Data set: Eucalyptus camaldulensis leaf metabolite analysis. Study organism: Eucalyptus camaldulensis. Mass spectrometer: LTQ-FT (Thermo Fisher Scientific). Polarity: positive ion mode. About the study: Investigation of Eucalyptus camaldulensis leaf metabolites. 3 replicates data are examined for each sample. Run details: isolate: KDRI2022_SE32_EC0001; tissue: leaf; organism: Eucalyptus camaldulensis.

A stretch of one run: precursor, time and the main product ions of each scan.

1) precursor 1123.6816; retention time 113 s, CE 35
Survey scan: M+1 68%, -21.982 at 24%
Product m/z;Int. (%)
994.572;6.7
1037.611;4.0
1065.623;100.0
1066.626;4.1
1095.668;3.1
1105.668;23.4

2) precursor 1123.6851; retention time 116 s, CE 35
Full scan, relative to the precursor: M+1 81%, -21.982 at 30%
Product m/z;Int. (%)
994.583;7.0
1037.674;4.2
1065.610;100.0
1066.634;4.9
1105.650;23.4

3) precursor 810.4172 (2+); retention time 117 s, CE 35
Product m/z;Int. (%)
456.211;4.2
665.821;13.4
666.521;10.1
679.797;52.6
680.466;41.2
722.610;24.0
727.748;9.3
736.371;100.0
737.028;78.6
788.074;29.4
788.911;4.6
793.217;10.0
794.055;6.1
801.621;5.5
994.470;4.9
995.574;3.5
1065.465;11.3
1066.481;8.0
1164.486;28.5
1165.569;12.6
1166.571;3.2
1221.541;11.7
1222.582;8.1

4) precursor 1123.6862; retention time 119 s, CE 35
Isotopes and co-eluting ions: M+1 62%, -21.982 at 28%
Product m/z;Int. (%)
994.578;6.7
1037.690;3.9
1065.617;100.0
1066.609;4.6
1095.698;3.0
1105.651;24.5

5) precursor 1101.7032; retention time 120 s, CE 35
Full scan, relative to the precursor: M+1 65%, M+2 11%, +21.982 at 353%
Product m/z;Int. (%)
339.063;7.2
485.287;10.1
486.384;8.8
504.374;6.3
607.231;10.8
647.363;22.4
665.270;100.0
891.432;5.7
892.431;4.9
970.504;3.4
1043.404;18.3
1073.353;4.2
1083.607;26.1

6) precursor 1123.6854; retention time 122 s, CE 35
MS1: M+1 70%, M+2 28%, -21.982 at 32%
Product m/z;Int. (%)
994.618;7.6
1037.587;3.7
1065.601;100.0
1066.632;3.1
1095.665;3.7
1105.657;25.9

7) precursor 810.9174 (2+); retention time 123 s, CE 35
Product m/z;Int. (%)
666.080;17.7
680.085;57.7
680.940;4.5
722.378;7.4
723.054;8.9
727.757;7.5
736.595;100.0
737.462;7.8
788.172;14.9
792.778;3.6
793.593;6.9
801.748;3.5
994.517;4.1
1065.446;7.8
1066.462;6.1
1164.554;17.8
1165.552;12.9
1221.492;7.8
1222.547;5.8

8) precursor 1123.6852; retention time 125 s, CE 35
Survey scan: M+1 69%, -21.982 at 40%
Product m/z;Int. (%)
994.611;8.2
1037.638;4.0
1065.630;100.0
1066.679;3.5
1095.635;4.1
1105.647;24.5

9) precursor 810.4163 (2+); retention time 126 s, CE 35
Product m/z;Int. (%)
666.077;12.4
679.823;30.2
680.498;30.2
722.684;15.6
727.663;4.8
736.583;100.0
737.471;8.3
787.912;9.9
788.619;11.2
793.257;8.4
801.622;4.3
994.375;3.8
1065.494;7.6
1066.487;4.7
1164.565;19.6
1165.557;9.8
1221.564;7.1
1222.545;5.0

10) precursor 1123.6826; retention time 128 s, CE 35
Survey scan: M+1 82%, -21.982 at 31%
Product m/z;Int. (%)
994.595;7.9
1037.605;4.3
1065.641;100.0
1066.606;3.4
1095.677;3.2
1105.646;24.6

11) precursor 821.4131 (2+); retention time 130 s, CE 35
Product m/z;Int. (%)
396.266;18.4
421.289;10.2
478.227;24.9
577.289;12.3
583.307;9.8
648.166;13.5
659.989;17.6
668.519;58.7
673.699;13.0
677.171;22.7
682.221;49.4
682.842;29.6
690.855;21.7
693.538;18.2
701.756;19.0
725.012;27.9
733.712;37.7
739.066;55.5
791.566;10.7
795.616;11.0
799.194;26.5
804.211;61.8
804.941;32.5
812.730;100.0
962.496;17.1
1059.591;9.3
1070.516;10.7
1133.539;31.0
1141.530;15.0
1142.559;11.0
1169.536;41.7
1170.596;12.2
1226.502;40.0
1227.461;21.5
1246.547;43.6
1247.718;21.0

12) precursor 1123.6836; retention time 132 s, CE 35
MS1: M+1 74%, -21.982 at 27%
Product m/z;Int. (%)
994.615;7.1
1037.627;4.5
1065.631;100.0
1066.701;4.2
1095.685;3.4
1105.669;23.9

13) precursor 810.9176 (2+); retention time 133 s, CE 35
Product m/z;Int. (%)
665.913;6.4
666.586;6.1
680.112;50.0
680.995;4.7
722.613;14.2
727.583;4.5
736.601;100.0
737.447;8.9
787.839;9.8
788.535;8.8
792.772;3.6
793.604;7.3
994.503;3.8
1065.488;5.7
1066.627;3.9
1164.526;15.4
1165.552;7.9
1221.518;6.8
1222.601;4.9

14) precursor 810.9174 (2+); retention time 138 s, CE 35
Product m/z;Int. (%)
666.064;16.6
680.040;50.3
680.898;7.6
722.605;13.4
727.714;4.9
736.586;100.0
737.446;18.5
788.075;24.2
793.280;7.2
794.099;3.1
801.471;4.8
1065.461;5.8
1066.502;3.4
1164.541;18.3
1165.575;10.7
1221.576;6.8
1222.574;5.0

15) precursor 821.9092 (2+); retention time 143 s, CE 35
Product m/z;Int. (%)
396.274;12.0
421.284;11.1
478.242;20.1
577.277;10.8
648.331;14.8
660.339;17.3
661.452;10.6
668.533;53.9
674.601;12.2
676.855;17.9
682.477;85.1
683.418;10.7
691.039;21.3
693.471;11.9
725.133;23.7
726.075;10.7
733.383;18.0
734.078;13.1
738.947;40.7
791.836;11.8
798.874;10.9
799.597;21.9
803.828;13.2
804.612;60.4
812.694;100.0
813.473;35.6
1059.456;10.9
1070.457;18.1
1133.564;24.0
1134.634;15.3
1169.429;29.1
1170.562;26.0
1226.505;42.4
1227.583;25.9
1246.576;38.2
1247.620;21.3

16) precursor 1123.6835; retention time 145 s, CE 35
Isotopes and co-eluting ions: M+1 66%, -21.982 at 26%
Product m/z;Int. (%)
994.611;7.6
1037.696;3.8
1065.615;100.0
1066.648;3.5
1095.638;3.2
1105.641;26.5

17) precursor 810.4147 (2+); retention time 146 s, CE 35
Product m/z;Int. (%)
308.263;4.1
666.071;24.7
679.857;55.6
680.551;48.2
722.633;21.6
727.712;5.9
736.341;93.9
736.973;100.0
787.858;18.8
788.595;16.3
793.479;11.2
801.689;6.6
994.505;5.7
1065.458;11.9
1066.543;6.7
1164.528;27.7
1165.522;15.6
1221.557;11.4
1222.595;7.1

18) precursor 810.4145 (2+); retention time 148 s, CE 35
Product m/z;Int. (%)
665.817;7.1
666.601;7.4
680.015;53.0
680.981;6.2
722.393;7.5
723.073;6.6
728.021;4.9
736.577;100.0
737.464;7.5
787.908;14.2
788.620;8.5
793.183;6.4
793.946;3.6
801.632;4.1
994.413;4.4
1065.430;7.5
1066.559;3.5
1164.486;17.4
1165.570;9.6
1221.543;7.1
1222.561;5.3

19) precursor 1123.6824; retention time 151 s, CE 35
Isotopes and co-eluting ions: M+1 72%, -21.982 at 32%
Product m/z;Int. (%)
994.596;7.3
1037.616;3.9
1065.638;100.0
1066.666;3.3
1095.582;3.5
1105.651;24.1

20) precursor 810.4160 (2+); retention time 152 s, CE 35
Product m/z;Int. (%)
308.162;4.1
666.123;24.4
680.056;81.8
681.028;6.4
722.653;21.4
727.724;6.4
728.425;3.4
736.369;100.0
737.097;69.6
787.869;16.1
788.563;15.9
793.203;13.6
794.043;6.1
801.672;5.1
994.450;7.0
995.455;3.8
1065.482;12.1
1066.552;6.8
1164.501;27.9
1165.533;18.1
1166.675;3.1
1221.635;11.9
1222.587;5.2

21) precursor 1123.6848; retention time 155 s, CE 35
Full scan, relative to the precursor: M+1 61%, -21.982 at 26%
Product m/z;Int. (%)
994.569;7.8
1037.635;4.1
1065.639;100.0
1066.676;3.4
1095.640;3.4
1105.651;25.3

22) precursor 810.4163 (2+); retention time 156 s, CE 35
Product m/z;Int. (%)
666.032;14.8
680.087;52.5
681.024;5.3
722.620;14.4
727.724;5.3
736.574;100.0
737.433;10.6
787.896;12.2
788.523;9.9
793.222;7.0
801.685;4.0
994.402;4.4
1065.516;7.1
1066.523;4.4
1164.524;17.6
1165.531;9.6
1221.575;8.1
1222.595;4.6

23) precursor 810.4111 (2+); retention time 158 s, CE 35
Product m/z;Int. (%)
665.986;17.0
680.011;56.2
722.378;10.9
723.022;5.8
727.696;6.0
736.515;100.0
788.098;19.8
792.846;4.7
793.631;6.7
994.385;4.7
1065.464;8.5
1164.545;18.1
1165.603;7.7
1221.560;10.2
1222.656;4.4

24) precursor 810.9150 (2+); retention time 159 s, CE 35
Product m/z;Int. (%)
666.095;14.9
679.854;33.4
680.542;21.6
722.403;8.2
723.070;8.2
727.772;6.0
736.581;100.0
737.532;9.0
788.151;17.8
788.893;3.5
792.956;3.4
793.644;7.6
801.728;3.5
994.439;4.4
1065.496;7.5
1066.481;3.8
1164.548;16.7
1165.584;10.6
1166.606;3.1
1221.577;7.5
1222.604;4.7

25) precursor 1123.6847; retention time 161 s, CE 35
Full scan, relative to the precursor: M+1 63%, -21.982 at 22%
Product m/z;Int. (%)
994.569;6.8
1037.641;3.8
1065.607;100.0
1066.725;3.9
1095.635;3.3
1105.667;23.1

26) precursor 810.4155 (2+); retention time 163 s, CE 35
Product m/z;Int. (%)
666.069;12.2
680.075;50.7
681.032;4.8
722.350;8.6
723.075;6.8
727.783;4.6
736.608;100.0
737.455;9.7
788.128;17.0
788.911;3.0
793.190;5.9
793.995;3.3
801.660;4.0
994.465;4.3
1065.523;7.5
1066.576;3.3
1164.508;17.5
1165.557;9.1
1221.592;7.0
1222.571;4.6

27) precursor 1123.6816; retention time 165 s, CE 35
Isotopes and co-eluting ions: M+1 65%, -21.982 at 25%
Product m/z;Int. (%)
994.612;7.5
1037.606;3.8
1065.616;100.0
1066.624;3.4
1095.644;3.2
1105.658;25.6

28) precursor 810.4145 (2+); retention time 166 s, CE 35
Product m/z;Int. (%)
308.270;3.7
666.119;22.8
680.075;84.6
681.045;9.6
722.407;13.1
723.053;15.0
727.397;5.1
728.206;6.5
736.380;100.0
737.003;74.7
788.122;30.1
789.075;3.4
792.786;4.3
793.390;7.6
794.068;4.7
801.680;7.6
994.396;5.9
995.505;3.3
1065.448;10.6
1066.556;5.9
1164.512;27.7
1165.554;13.0
1166.606;3.7
1221.544;12.5
1222.591;8.6

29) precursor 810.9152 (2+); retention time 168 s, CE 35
Product m/z;Int. (%)
666.087;12.6
680.045;49.9
680.875;5.3
722.398;9.1
723.111;7.8
727.706;3.7
736.587;100.0
737.446;9.0
788.119;17.4
792.742;3.1
793.575;9.7
801.734;3.8
994.472;4.3
1065.523;7.9
1164.498;15.5
1165.550;9.4
1221.536;6.4
1222.586;4.9

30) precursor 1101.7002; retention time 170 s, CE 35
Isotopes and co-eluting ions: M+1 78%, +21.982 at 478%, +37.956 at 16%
Product m/z;Int. (%)
339.256;7.0
372.345;5.2
485.288;14.0
486.331;7.7
504.320;4.8
514.356;3.1
598.318;5.8
607.267;12.8
647.291;29.6
665.294;100.0
745.125;4.3
891.471;6.3
892.382;6.9
970.569;4.0
988.349;3.4
1043.394;24.3
1073.600;4.7
1083.678;24.5
